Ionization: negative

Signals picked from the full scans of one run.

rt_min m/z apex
1.66 317.044 2.1e6
1.66 361.173 1.2e6
1.66 334.108 8.3e5
1.67 317.147 1.1e6
1.67 228.000 8.4e5
1.67 171.077 8.3e5
1.67 157.061 1.9e6
1.67 319.151 1.0e6
1.67 173.056 9.5e5
1.69 287.125 5.8e6
1.69 134.894 5.3e6
1.69 147.044 4.3e6
1.69 99.925 4.1e6
1.69 114.933 3.6e6
1.69 263.997 3.2e6
1.69 115.039 2.2e6
1.69 136.891 1.9e6
1.69 149.045 1.7e6
1.69 231.044 1.5e6
1.69 260.971 1.5e6
1.69 542.162 1.0e6
1.69 104.927 1.0e6
1.69 232.939 8.8e5
1.69 233.062 8.6e5
1.70 213.124 5.2e6
1.70 270.146 3.4e6
1.70 123.945 2.8e6
1.70 103.919 2.3e6
1.70 118.926 2.1e6
1.70 231.098 1.6e6
1.70 275.125 1.3e6
1.70 90.027 1.3e6
1.70 277.086 1.1e6
1.70 357.178 9.1e5
1.70 431.075 8.7e5
1.71 110.957 6.7e6
1.71 232.119 1.5e6
1.71 216.930 1.4e6
1.71 114.019 9.9e5
1.71 201.124 6.0e6
1.71 220.007 1.9e6
1.71 174.040 1.3e6
1.71 480.028 1.2e6
1.71 344.055 1.1e6
1.71 113.925 1.1e6
1.71 386.033 9.8e5
1.72 215.103 3.9e6
1.72 248.033 2.5e6
1.72 164.947 1.7e6
1.72 245.133 1.6e6
1.72 428.067 1.2e6
1.72 101.933 8.3e5
1.73 202.951 2.4e6
1.73 288.018 1.9e6
1.73 634.070 1.2e6
1.74 290.115 6.9e6
1.74 279.011 2.8e6
1.74 283.069 1.5e6
1.75 164.956 1.2e6
1.75 229.033 1.1e6
1.75 131.045 4.0e6
1.76 128.959 2.7e6
1.76 164.035 1.9e6
1.76 291.118 1.1e6
1.76 197.935 8.4e5
1.77 163.060 8.9e5
1.78 200.075 3.3e6
1.79 477.049 5.7e6
1.79 477.552 1.5e6
1.79 689.087 1.3e6
1.79 668.076 1.3e6
1.79 381.996 9.8e5
1.79 457.047 9.6e5
1.79 488.041 9.5e5
1.79 228.960 9.2e5
1.80 366.023 1.7e6
1.80 344.542 1.1e6
1.80 133.050 5.6e6
1.80 457.538 5.0e6
1.80 154.061 3.7e6
1.80 488.563 1.8e6
1.80 458.041 1.3e6
1.80 629.053 8.8e5
1.80 395.132 8.5e5
1.81 196.022 2.9e6
1.81 652.080 1.5e6
1.81 276.099 1.4e6
1.82 469.052 2.2e6
1.82 675.108 8.4e5
1.84 478.058 9.6e5
1.84 497.102 2.6e6
1.84 500.569 1.7e6
1.84 256.083 1.6e6
1.84 481.057 1.5e6
1.84 333.029 1.1e6
1.84 341.008 9.8e5
1.85 469.543 2.4e6
1.85 240.099 1.5e6
1.85 411.087 1.4e6
1.85 489.556 1.0e6
1.85 461.171 9.5e5
1.85 629.570 8.8e5
1.86 475.150 1.6e6
1.87 336.168 1.2e6
1.88 547.288 3.7e6
1.88 300.157 2.3e6
1.88 385.173 1.2e6
1.88 244.083 8.9e5
1.88 571.131 4.4e6
1.88 444.228 3.1e6
1.88 523.325 2.7e6
1.88 587.125 2.2e6
1.88 470.190 1.2e6
1.88 235.072 1.0e6
1.88 420.199 9.9e5
1.88 504.231 8.5e5
1.89 375.189 5.1e6
1.89 274.057 3.5e6
1.89 377.193 1.7e6
1.89 576.215 1.6e6
1.89 464.124 1.4e6
1.89 372.123 1.1e6
1.89 186.077 1.1e6
1.89 394.112 8.8e5
1.90 519.242 6.2e6
1.90 218.013 4.6e6
1.90 489.055 3.0e6
1.90 266.104 2.1e6
1.90 131.082 1.3e6
1.90 351.141 1.2e6
1.91 174.022 1.1e6
1.92 438.074 1.7e6
1.92 257.067 1.2e6
1.92 350.136 9.3e5
1.92 173.104 4.9e6
1.92 206.082 1.4e6
1.93 141.018 1.2e6
1.93 386.204 1.1e6
1.93 529.125 9.5e5
1.94 374.157 6.5e6
1.94 231.135 3.8e6
1.94 246.062 3.2e6
1.94 226.120 2.2e6
1.94 219.077 2.0e6
1.94 445.103 1.9e6
1.94 426.050 1.9e6
1.94 629.261 1.8e6
1.94 402.061 1.7e6
1.94 341.147 1.7e6
1.94 388.082 8.9e5
1.94 347.166 8.9e5
1.95 236.093 6.2e6
1.95 473.152 2.8e6
1.95 232.082 2.4e6
1.95 517.226 2.3e6
1.95 284.162 1.8e6
1.95 321.109 1.8e6
1.95 490.167 1.6e6
1.95 720.324 9.7e5
1.95 267.110 8.6e5
1.95 439.066 8.3e5
1.96 131.034 4.7e6
1.96 517.178 3.8e6
1.96 271.094 4.2e6
1.96 222.077 3.3e6
1.97 488.200 5.3e6
1.97 557.221 3.1e6
1.97 602.194 2.9e6
1.97 277.083 2.8e6
1.97 272.125 1.3e6
1.97 182.045 9.6e5
1.97 514.128 9.0e5
1.98 604.192 4.2e6
1.98 230.067 2.7e6
1.98 241.119 1.4e6
1.98 456.210 9.0e5
1.99 287.089 3.9e6
1.99 289.141 3.6e6
1.99 259.094 2.7e6
2.00 504.147 2.9e6
2.00 247.039 1.1e6
2.00 275.071 1.0e6
2.00 745.337 1.0e6
2.00 415.184 1.5e6
2.00 285.109 1.1e6
2.01 487.288 9.7e5
2.02 473.090 3.6e6
2.02 426.561 2.1e6
2.02 458.077 1.7e6
2.02 601.211 1.5e6
2.02 527.256 1.4e6
2.02 113.035 1.2e6
2.02 854.128 8.3e5
2.02 331.172 8.3e5
2.03 167.034 3.5e6
2.03 338.136 1.6e6
2.03 633.273 1.3e6
2.03 357.178 1.0e6
2.04 458.225 3.3e6
2.04 245.060 5.1e6
2.04 526.252 4.8e6
2.04 227.069 4.4e6
2.04 438.566 3.7e6
2.04 597.192 3.1e6
2.04 126.952 1.9e6
2.04 399.188 1.9e6
2.04 214.048 1.6e6
2.04 200.140 1.6e6
2.04 282.109 1.4e6
2.04 627.132 1.3e6
2.04 405.199 1.2e6
2.05 326.136 4.7e6
2.05 502.215 4.4e6
2.05 432.108 3.1e6
2.05 878.139 1.6e6
2.05 433.194 1.5e6
2.05 381.130 1.1e6
2.06 279.066 1.1e6
2.06 488.097 1.0e6
2.07 274.141 5.5e6
2.07 403.183 3.3e6
2.07 345.094 2.5e6
2.07 542.162 2.1e6
2.07 418.092 2.0e6
2.07 442.093 2.0e6
2.07 416.113 1.6e6
2.07 306.157 1.6e6
2.07 572.232 1.1e6
2.07 428.098 1.0e6
2.07 254.187 9.0e5
2.08 389.156 3.2e6
2.08 286.177 2.2e6
2.08 450.209 8.3e5
2.08 325.013 4.6e6
2.08 291.099 3.5e6
2.08 213.034 2.7e6
2.08 353.146 2.0e6
2.08 507.230 2.0e6
2.08 226.085 1.1e6
2.08 168.066 1.0e6
2.08 207.077 9.2e5
2.09 181.098 5.7e6
2.09 165.066 3.6e6
2.09 303.962 3.5e6
2.09 123.055 2.1e6
2.09 330.131 1.1e6
2.09 167.045 1.1e6
2.09 327.167 8.8e5
2.10 302.172 3.9e6
2.10 374.087 3.4e6
2.10 450.079 1.9e6
2.10 427.052 1.4e6
2.10 901.167 1.0e6
2.11 172.061 5.5e6
2.11 221.093 3.8e6
2.11 232.028 3.4e6
2.11 363.177 2.6e6
2.11 298.141 1.9e6
2.11 359.194 1.8e6
2.11 128.017 1.3e6
2.11 591.087 1.3e6
2.11 143.118 1.3e6
2.11 328.188 1.1e6
2.11 364.151 1.1e6
2.11 494.235 1.1e6
2.11 331.954 1.0e6
2.11 405.178 1.0e6
2.11 501.183 9.8e5
2.11 459.222 9.2e5
2.11 485.134 8.6e5
2.12 316.151 6.6e6
2.12 623.199 3.0e6
2.12 481.206 1.7e6
2.12 355.162 1.7e6
2.12 116.017 1.7e6
2.12 625.156 1.6e6
2.12 667.341 1.6e6
2.12 446.563 1.4e6
2.12 196.894 1.3e6
2.12 497.053 1.3e6
2.12 272.162 1.2e6
2.12 480.220 1.1e6
2.12 287.034 9.3e5
2.13 344.182 6.3e6
2.13 477.541 3.5e6
2.13 642.292 2.9e6
2.13 458.077 2.2e6
2.13 376.172 1.4e6
2.13 403.099 1.3e6
2.13 687.368 1.3e6
2.13 460.157 1.1e6
2.13 309.110 8.8e5
2.13 616.258 3.8e6
2.13 423.200 1.4e6
2.14 257.067 4.4e6
2.14 230.013 3.3e6
2.14 279.135 2.7e6
2.15 431.178 6.5e6
2.15 231.135 4.5e6
2.15 169.097 2.5e6
2.15 478.240 1.4e6
2.15 128.071 1.3e6
2.16 400.085 4.7e6
2.16 352.064 3.0e6
2.16 303.098 1.6e6
2.16 285.055 1.3e6
2.16 414.101 1.0e6
2.16 164.038 9.4e5
2.17 704.310 3.7e6
2.17 417.199 2.5e6
2.17 550.225 1.9e6
2.17 522.219 1.4e6
2.17 598.284 5.6e6
2.17 474.220 1.5e6
2.17 516.194 1.2e6
2.18 341.183 9.7e5
2.19 240.051 2.4e6
2.19 360.141 2.2e6
2.19 369.043 2.1e6
2.19 366.130 1.8e6
2.19 169.014 1.6e6
2.19 331.141 1.4e6
2.19 281.126 9.1e5
2.19 442.194 8.5e5
2.20 318.029 6.1e6
2.20 765.306 5.3e6
2.20 360.178 5.1e6
2.20 346.108 2.7e6
2.20 412.122 2.0e6
2.20 562.236 2.0e6
2.20 146.081 1.7e6
2.20 504.219 1.5e6
2.20 324.168 1.3e6
2.20 385.173 1.3e6
2.20 444.210 1.2e6
2.20 332.097 1.1e6
2.20 512.199 1.1e6
2.20 451.231 1.0e6
2.20 835.370 1.0e6
2.20 183.113 9.9e5
2.20 365.156 9.5e5
2.20 567.187 8.9e5
2.20 428.167 8.4e5
2.21 227.104 6.5e6
2.21 235.926 2.2e6
2.21 191.049 8.7e5
2.21 384.091 4.6e6
2.21 182.045 1.4e6
2.22 893.365 2.0e6
2.23 760.400 3.4e6
2.24 443.178 3.4e6
2.24 535.113 1.2e6
2.24 598.176 1.0e6
2.25 339.033 3.5e6
2.25 470.225 1.6e6
2.25 599.177 9.5e5
2.25 686.228 8.9e5
2.25 430.092 1.6e6
2.25 243.135 1.3e6
2.25 312.157 1.1e6
2.25 513.160 1.0e6
2.25 597.220 9.5e5
2.26 358.198 5.8e6
2.26 484.241 4.5e6
2.26 369.214 3.4e6
2.26 188.986 3.3e6
2.26 387.114 2.6e6
2.26 575.129 1.7e6
2.26 329.183 1.1e6
2.27 201.088 2.7e6
2.27 443.142 2.7e6
2.27 263.104 1.0e6
2.28 973.331 3.1e6
2.28 486.162 2.4e6
2.28 521.175 1.1e6
2.29 283.039 6.2e6
2.29 226.119 4.4e6
2.29 215.049 3.0e6
2.29 318.109 2.8e6
2.29 532.226 1.7e6
2.29 573.171 1.7e6
2.29 458.030 1.7e6
2.29 514.098 1.4e6
2.29 530.210 1.3e6
2.29 478.042 1.2e6
2.29 215.103 1.0e6
2.29 138.970 9.6e5
2.29 435.200 5.5e6
2.29 413.069 4.9e6
2.29 418.136 4.0e6
2.29 561.158 3.4e6
2.29 516.056 3.2e6
2.29 355.199 2.6e6
2.29 476.152 2.2e6
2.29 271.991 2.2e6
2.29 329.081 1.9e6
2.29 284.162 1.9e6
2.29 410.070 1.8e6
2.29 273.109 1.7e6
2.29 434.141 1.7e6
